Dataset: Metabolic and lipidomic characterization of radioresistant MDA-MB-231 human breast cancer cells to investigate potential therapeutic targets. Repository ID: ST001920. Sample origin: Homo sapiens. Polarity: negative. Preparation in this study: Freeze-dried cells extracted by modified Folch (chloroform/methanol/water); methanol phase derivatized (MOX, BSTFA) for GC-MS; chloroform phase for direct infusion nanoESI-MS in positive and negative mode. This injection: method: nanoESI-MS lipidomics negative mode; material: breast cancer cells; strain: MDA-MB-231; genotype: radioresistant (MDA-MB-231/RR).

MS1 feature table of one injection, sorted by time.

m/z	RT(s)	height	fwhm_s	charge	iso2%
766.5	51	3.7e3	5	-	-
721.5	51	3.5e3	7	-	-
581.2	51	3.4e3	7	-	-
642.1	51	3.2e3	6	-	-
888.5	51	3.2e3	3	-	-
773.7	51	3.4e3	12	-	-
629.8	51	3.3e3	1	-	-
1029.7	51	2.9e3	6	-	-
534.5	51	6.6e3	1	-	-
606.5	51	6.6e3	9	-	-
718.6	51	6.2e3	4	-	-
575.9	51	5.1e3	1	-	-
559.6	51	4.6e3	4	-	-
558.9	51	7.5e3	15	-	-
761.2	51	6.6e3	7	-	-
818.4	51	5.5e3	7	-	-
886.5	51	5.3e3	3	-	-
835.6	51	4.2e3	5	-	-
1039.0	51	3.5e3	10	-	-
626.0	51	3.4e3	5	-	-
592.7	51	3.2e3	2	-	-
865.5	51	3.1e3	9	-	-
536.4	52	6.5e3	3	-	-
592.2	52	5.5e3	9	-	-
616.4	52	5.3e3	2	-	-
785.0	52	5.0e3	3	-	-
552.1	52	4.7e3	8	-	-
597.2	52	4.5e3	5	-	-
791.5	52	3.2e3	11	-	-
535.6	52	7.0e3	6	-	-
596.3	52	6.8e3	6	-	-
783.7	52	4.1e3	4	-	-
1040.9	52	3.1e3	5	-	-
762.4	52	3.8e3	7	-	-
819.5	52	3.5e3	3	-	-
557.7	52	3.0e3	1	-	-
596.0	52	6.7e3	4	-	-
606.9	52	6.5e3	6	-	-
614.3	52	5.8e3	3	-	-
580.2	52	5.7e3	1	-	-
576.2	52	4.7e3	2	-	-
591.1	52	3.5e3	6	-	-
623.9	52	3.3e3	5	-	-
611.9	52	7.3e3	3	-	-
539.0	52	6.6e3	5	-	-
592.1	52	6.5e3	5	-	-
549.9	52	5.0e3	2	-	-
758.1	52	4.7e3	8	-	-
1058.8	52	3.1e3	2	-	-
760.3	52	7.1e3	2	-	-
595.2	52	6.0e3	8	-	-
539.5	52	6.0e3	3	-	-
618.0	52	4.2e3	10	-	-
836.2	52	3.0e3	2	-	-
613.3	52	5.0e3	4	-	-
784.4	52	3.6e3	3	-	-
750.6	53	4.2e3	3	-	-
1063.3	53	4.0e3	4	-	-
1068.2	53	3.6e3	13	-	-
861.6	53	3.5e3	7	-	-
509.0	53	4.7e3	8	-	-
749.7	53	3.7e3	4	-	-
510.3	53	3.4e3	11	-	-
617.7	53	3.0e3	5	-	-
536.4	53	6.6e3	4	-	-
759.2	53	4.7e3	5	-	-
615.0	53	4.0e3	4	-	-
776.7	53	3.1e3	1	-	-
567.0	53	6.6e3	10	-	-
593.2	53	4.4e3	8	-	-
806.3	53	3.7e3	3	-	-
578.8	53	3.6e3	4	-	-
576.6	53	3.2e3	4	-	-
883.6	53	3.0e3	6	-	-
536.0	53	7.4e3	7	-	-
557.3	53	5.4e3	3	-	-
597.0	53	4.4e3	5	-	-
1067.8	53	4.0e3	7	-	-
1041.5	53	3.2e3	12	-	-
817.9	53	3.2e3	2	-	-
835.6	53	4.1e3	6	1	-
626.1	53	3.4e3	8	-	-
583.0	53	7.2e3	3	-	-
818.5	53	6.0e3	6	-	-
632.5	53	3.7e3	3	-	-
887.3	53	3.3e3	2	-	-
511.0	53	5.0e3	8	-	-
581.1	53	4.5e3	16	-	-
834.9	53	3.5e3	2	-	-
750.5	53	3.3e3	4	1	-
693.4	53	3.0e3	3	-	-
560.5	54	4.6e3	2	-	-
1056.7	54	3.1e3	3	1	-
601.2	54	2.9e3	2	-	-
748.5	54	5.9e3	3	-	-
759.3	54	5.4e3	6	-	-
721.6	54	3.7e3	3	-	-
790.6	54	3.5e3	1	-	-
607.5	54	4.9e3	4	-	-
784.8	54	4.9e3	6	-	-
722.6	54	3.7e3	3	-	-
549.1	54	3.7e3	5	-	-
746.6	54	3.5e3	4	-	-
764.4	54	3.2e3	7	-	-
628.0	54	3.0e3	4	-	-
568.1	54	6.2e3	6	1	-
511.0	54	5.3e3	1	-	-
1068.3	54	4.1e3	2	-	-
631.0	54	4.5e3	6	-	-
634.9	54	3.4e3	10	-	-
533.2	54	3.1e3	10	-	-
582.8	54	7.5e3	10	-	-
758.2	54	5.0e3	6	-	-
887.6	54	5.0e3	7	1	-
581.2	54	4.6e3	1	-	-
593.4	54	3.8e3	1	-	-
551.3	54	3.2e3	2	-	-
1038.4	54	3.2e3	4	-	-
1087.6	54	3.1e3	2	1	-
636.2	54	3.0e3	12	-	-
595.2	54	7.0e3	7	-	-
596.1	54	6.7e3	1	-	-
632.1	54	4.4e3	3	-	-
774.5	54	3.2e3	5	-	-
1036.9	54	3.1e3	5	-	-
539.0	54	6.6e3	7	-	-
558.5	54	6.2e3	5	-	-
607.8	54	5.8e3	1	-	-
790.4	54	5.1e3	6	-	-
1062.5	54	3.5e3	12	-	-
568.1	55	7.2e3	11	1	-
538.3	55	5.6e3	11	-	-
615.2	55	4.8e3	6	-	-
809.6	55	4.7e3	2	-	-
626.3	55	3.3e3	2	-	-
556.5	55	3.2e3	3	-	-
1069.9	55	3.0e3	5	1	-
1012.6	55	3.0e3	7	1	-
590.3	55	5.9e3	5	-	-
535.9	55	6.1e3	2	-	-
600.0	55	5.1e3	8	-	-
589.3	55	4.2e3	4	-	-
597.7	55	4.1e3	12	-	-
509.4	55	3.2e3	1	-	-
643.3	55	2.9e3	1	-	-
578.0	55	7.5e3	9	-	-
610.8	55	7.5e3	10	-	-
789.4	55	7.2e3	14	-	-
590.0	55	5.8e3	9	-	-
809.3	55	4.3e3	10	-	-
588.6	55	3.4e3	5	-	-
607.0	55	7.3e3	6	-	-
1040.5	55	4.2e3	7	-	-
623.9	55	3.3e3	6	-	-
864.6	55	3.3e3	6	-	-
792.3	55	3.1e3	3	-	-
614.7	55	3.0e3	3	-	-
810.2	55	3.9e3	12	-	-
745.5	55	3.0e3	5	-	-
719.6	55	4.8e3	3	-	-
833.5	55	3.7e3	5	-	-
642.0	55	3.2e3	8	1	-
784.1	55	5.1e3	3	-	-
844.4	55	3.0e3	12	-	-
591.2	56	4.5e3	6	-	-
540.3	56	3.2e3	6	-	-
633.7	56	3.1e3	3	-	-
785.2	56	7.5e3	8	-	-
863.6	56	5.8e3	6	-	-
808.8	56	5.1e3	4	-	-
835.5	56	4.6e3	5	1	-
634.2	56	3.2e3	19	-	-
804.3	56	3.0e3	4	-	-
760.8	56	6.2e3	4	-	-
582.0	56	4.7e3	3	-	-
593.4	56	4.7e3	2	-	-
805.7	56	4.4e3	11	-	-
1068.6	56	4.3e3	3	-	-
1065.5	56	4.1e3	4	-	-
805.8	56	3.6e3	7	-	-
642.3	56	3.2e3	4	-	-
1061.6	56	3.2e3	11	-	-
623.1	56	3.1e3	17	-	-
635.1	56	3.0e3	5	-	-
639.3	56	2.9e3	8	-	-
789.3	56	6.8e3	6	1	-
549.7	56	3.7e3	4	-	-
775.5	56	3.6e3	7	-	-
832.2	56	3.5e3	7	-	-
1039.7	56	3.4e3	17	-	-
761.4	56	6.9e3	6	-	-
886.6	56	6.2e3	3	-	-
630.4	56	4.7e3	8	-	-
758.0	56	4.5e3	7	-	-
844.5	56	4.1e3	1	-	-
630.4	56	4.0e3	10	-	-
750.6	56	3.9e3	3	1	-
1086.9	56	3.5e3	11	-	-
810.5	56	3.5e3	9	-	-
716.5	56	3.2e3	17	-	-
1087.1	56	3.2e3	1	-	-
576.6	56	3.2e3	6	-	-
776.6	56	3.2e3	10	1	-
592.2	56	6.1e3	6	-	-
578.4	56	5.8e3	1	-	-
614.0	56	5.7e3	15	-	-
580.2	56	5.5e3	6	-	-
595.8	56	5.2e3	2	-	-
722.6	56	4.0e3	5	1	-
833.6	56	3.8e3	12	-	-
863.8	56	3.4e3	2	-	-
1041.6	56	3.2e3	6	1	-
818.5	56	5.5e3	2	-	-
590.6	56	4.4e3	2	-	-
774.5	56	3.6e3	5	-	-
773.5	56	3.1e3	8	-	-
626.2	56	3.0e3	1	-	-
523.0	56	3.0e3	4	-	-
834.9	56	2.9e3	3	-	-
590.1	56	6.0e3	12	-	-
748.7	56	4.8e3	1	-	-
1067.5	56	4.2e3	6	1	-
836.5	56	4.0e3	11	-	-
648.3	56	3.9e3	1	1	-
634.4	56	3.6e3	6	-	-
762.3	56	3.5e3	7	-	-
766.5	56	3.3e3	3	1	-
1063.7	56	3.3e3	5	-	-
1039.5	56	3.2e3	16	-	-
804.6	56	3.2e3	12	-	-
605.0	56	3.1e3	9	-	-
1038.2	56	3.0e3	5	-	-
1043.4	56	3.0e3	2	-	-
595.5	57	5.2e3	4	-	-
819.4	57	5.1e3	8	1	-
606.5	57	4.9e3	3	-	-
719.6	57	4.7e3	2	-	-
618.1	57	3.7e3	10	-	-
1066.2	57	3.6e3	11	-	-
581.0	57	3.6e3	3	-	-
873.6	57	3.1e3	1	-	-
1032.4	57	3.0e3	2	-	-
615.3	57	4.5e3	2	-	-
551.0	57	3.8e3	9	-	-
638.1	57	3.5e3	11	-	-
1060.9	57	3.5e3	7	-	-
569.3	57	3.4e3	4	-	-
643.0	57	3.0e3	3	-	-
553.1	57	2.9e3	11	-	-
568.3	57	5.6e3	2	-	-
888.5	57	3.9e3	3	-	-
1097.0	57	3.2e3	2	-	-
552.6	57	3.1e3	5	-	-
598.5	57	3.0e3	2	-	-
746.6	57	2.9e3	6	-	-
886.6	57	6.1e3	4	-	-
576.1	57	5.7e3	4	-	-
559.9	57	5.2e3	19	-	-
604.9	57	4.0e3	6	-	-
836.6	57	4.0e3	4	-	-
745.5	57	3.3e3	8	-	-
758.8	57	3.3e3	4	-	-
644.1	57	3.0e3	9	-	-
818.3	57	6.1e3	5	-	-
630.6	57	4.8e3	15	-	-
593.2	57	4.5e3	6	-	-
833.9	57	3.2e3	4	-	-
597.6	57	5.1e3	23	-	-
790.2	57	5.0e3	7	-	-
1062.8	57	4.1e3	5	-	-
721.5	57	4.0e3	3	-	-
1065.8	57	3.4e3	3	-	-
792.5	57	3.3e3	2	-	-
821.5	57	3.1e3	5	-	-
668.2	57	2.9e3	1	-	-
748.5	57	6.5e3	5	1	-
887.6	57	6.3e3	4	-	-
819.6	57	5.1e3	3	-	-
593.3	57	3.7e3	5	-	-
834.7	57	3.3e3	3	-	-
624.0	57	3.2e3	8	-	-
1063.2	57	3.0e3	8	-	-
1042.6	57	3.0e3	5	-	-
784.1	58	6.2e3	5	-	-
550.1	58	5.2e3	11	-	-
1066.7	58	5.2e3	4	-	-
718.3	58	5.1e3	3	-	-
790.0	58	4.7e3	2	-	-
775.6	58	4.1e3	5	-	-
1038.6	58	3.4e3	2	-	-
1086.8	58	3.1e3	5	-	-
747.1	58	3.0e3	1	-	-
608.1	58	6.3e3	1	-	-
761.4	58	5.6e3	7	-	-
509.7	58	3.9e3	3	-	-
539.7	58	3.6e3	1	-	-
604.8	58	3.6e3	10	-	-
1088.5	58	3.2e3	8	1	-
628.2	58	2.9e3	8	-	-
509.1	58	5.0e3	9	-	-
552.2	58	4.5e3	9	-	-
832.5	58	3.6e3	3	-	-
861.4	58	3.1e3	7	-	-
776.4	58	3.1e3	2	-	-
596.1	58	7.4e3	5	-	-
536.0	58	6.6e3	4	-	-
789.4	58	6.6e3	4	-	-
606.5	58	5.1e3	4	-	-
589.0	58	4.6e3	5	-	-
576.4	58	4.5e3	1	-	-
569.2	58	3.4e3	8	-	-
774.4	58	3.1e3	6	-	-
613.0	58	5.9e3	6	-	-
579.1	58	4.9e3	8	-	-
556.6	58	4.7e3	5	-	-
509.3	58	3.5e3	2	-	-
766.5	58	3.5e3	5	-	-
540.0	58	3.1e3	1	-	-
831.4	58	4.0e3	4	-	-
615.2	58	3.8e3	5	-	-
1038.4	58	3.1e3	3	1	-
744.6	58	3.1e3	9	-	-
613.6	58	4.5e3	5	-	-
575.9	58	4.0e3	1	-	-
600.3	58	3.9e3	2	-	-
626.1	58	3.7e3	7	-	-
1040.2	58	3.6e3	4	-	-
1065.6	58	3.2e3	7	-	-
864.8	58	3.1e3	2	-	-
539.0	59	6.3e3	8	-	-
806.0	59	4.4e3	5	-	-
632.7	59	4.4e3	18	-	-
579.7	59	4.2e3	4	-	-
790.6	59	3.9e3	1	-	-
833.5	59	3.4e3	4	-	-
883.5	59	3.3e3	11	-	-
1087.6	59	3.2e3	5	-	-
558.1	59	4.7e3	12	-	-
809.7	59	4.5e3	14	-	-
1041.5	59	4.1e3	4	-	-
787.7	59	7.4e3	2	-	-
540.1	59	3.8e3	2	1	-
598.1	59	3.7e3	9	-	-
835.9	59	3.7e3	3	-	-
640.0	59	3.7e3	8	-	-
549.0	59	3.2e3	9	-	-
831.4	59	3.1e3	2	-	-
593.6	59	6.0e3	1	-	-
758.0	59	5.2e3	10	-	-
632.0	59	4.9e3	6	-	-
599.8	59	4.4e3	9	-	-
719.6	59	4.2e3	7	-	-
783.7	59	3.8e3	4	-	-
592.2	59	5.6e3	6	-	-
508.8	59	5.2e3	1	-	-
1066.0	59	4.1e3	22	-	-
641.8	59	3.1e3	8	-	-
606.8	59	6.7e3	9	-	-
578.5	59	6.4e3	1	-	-
747.1	59	3.2e3	1	-	-
536.1	59	7.3e3	7	-	-
834.3	59	3.2e3	4	-	-
538.2	59	5.5e3	4	-	-
538.5	59	4.5e3	2	-	-
1067.4	59	4.2e3	2	-	-
591.2	59	4.1e3	3	-	-
1042.1	59	4.1e3	1	-	-
581.6	59	3.1e3	2	-	-
835.8	59	2.9e3	1	-	-
581.8	60	4.5e3	8	-	-
1040.6	60	4.4e3	7	-	-
591.7	60	4.3e3	4	-	-
805.4	60	4.0e3	6	-	-
762.6	60	3.3e3	2	1	-
533.2	60	3.2e3	9	-	-
612.0	60	7.4e3	20	-	-
607.6	60	5.7e3	9	-	-
559.5	60	5.6e3	5	-	-
595.1	60	6.2e3	4	-	-
1040.1	60	3.7e3	28	-	-
835.6	60	3.7e3	1	-	-
766.4	60	3.5e3	7	-	-
764.4	60	3.2e3	8	-	-
888.7	60	3.1e3	4	-	-
568.2	60	6.4e3	5	1	-
579.9	60	3.9e3	1	-	-
576.9	60	3.7e3	3	-	-
807.3	60	6.4e3	1	-	-
761.0	60	5.7e3	3	-	-
575.7	60	4.3e3	3	-	-
693.6	60	3.1e3	3	-	-
747.7	60	7.1e3	1	-	-
578.2	60	6.6e3	6	-	-
629.5	60	2.9e3	8	-	-
604.9	60	2.9e3	4	-	-
600.8	60	2.9e3	16	-	-
759.2	60	5.5e3	2	-	-
806.7	60	5.5e3	12	-	-
580.2	60	5.0e3	9	-	-
630.3	60	3.9e3	3	-	-
